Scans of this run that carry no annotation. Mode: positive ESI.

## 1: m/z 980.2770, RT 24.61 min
strong (>30%): 359.028 344.976 299.061 239.094 225.042 167.055
medium (5-30%): 285.007 227.021 149.044 91.057

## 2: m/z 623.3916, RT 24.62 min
strong (>30%): 379.189 289.175
medium (5-30%): 623.392 365.172
weak (<5%): 397.193 363.190 303.188

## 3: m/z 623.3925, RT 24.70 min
strong (>30%): 379.188 289.175
medium (5-30%): 623.392 365.173
weak (<5%): 397.198 303.190

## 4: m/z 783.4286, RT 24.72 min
strong (>30%): 555.221 329.027
medium (5-30%): 783.426 288.996 273.180 270.986

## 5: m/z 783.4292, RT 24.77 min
strong (>30%): 555.220
medium (5-30%): 783.428 329.027 288.996 273.179 270.986
weak (<5%): 556.219 453.281

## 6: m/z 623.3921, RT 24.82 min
strong (>30%): 379.189 289.175
medium (5-30%): 623.393 365.174 303.190
weak (<5%): 397.199 380.192 363.194

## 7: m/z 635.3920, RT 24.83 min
strong (>30%): 379.188 301.175
medium (5-30%): 635.391 397.198

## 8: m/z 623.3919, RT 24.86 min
strong (>30%): 379.188 289.175
medium (5-30%): 623.393 365.173 303.191
weak (<5%): 397.197 363.193 198.974

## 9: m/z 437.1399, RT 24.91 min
strong (>30%): 432.135 334.167 246.091 233.083 232.076 219.068 207.031 191.036
medium (5-30%): 231.068 218.060

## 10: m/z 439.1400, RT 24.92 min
strong (>30%): 434.130 416.121 336.163 248.086 235.078 234.071 233.064 221.063 193.032
medium (5-30%): 209.027

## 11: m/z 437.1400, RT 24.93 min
strong (>30%): 432.135 334.167 246.091 233.083 232.076 231.068 219.068 218.060 207.031 191.036

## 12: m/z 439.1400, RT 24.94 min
strong (>30%): 434.130 416.120 411.114 336.162 248.086 235.079 234.071 233.061 221.063 193.031

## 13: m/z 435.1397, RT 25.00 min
strong (>30%): 412.123 407.118 389.107 369.082
medium (5-30%): 430.134 387.090 367.066 351.072 269.100
weak (<5%): 435.137

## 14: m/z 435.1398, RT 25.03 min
strong (>30%): 407.118 389.107 369.081
medium (5-30%): 430.135 412.124 387.090 367.065 351.070 269.099
weak (<5%): 394.112

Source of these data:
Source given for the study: environmental samples
Instrument: Q Exactive
Preparation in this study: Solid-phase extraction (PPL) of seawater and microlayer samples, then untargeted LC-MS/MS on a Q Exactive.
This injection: material: dissolved organic matter; setting: seaspray mesocosm; extract: solid-phase extraction (PPL)
Study: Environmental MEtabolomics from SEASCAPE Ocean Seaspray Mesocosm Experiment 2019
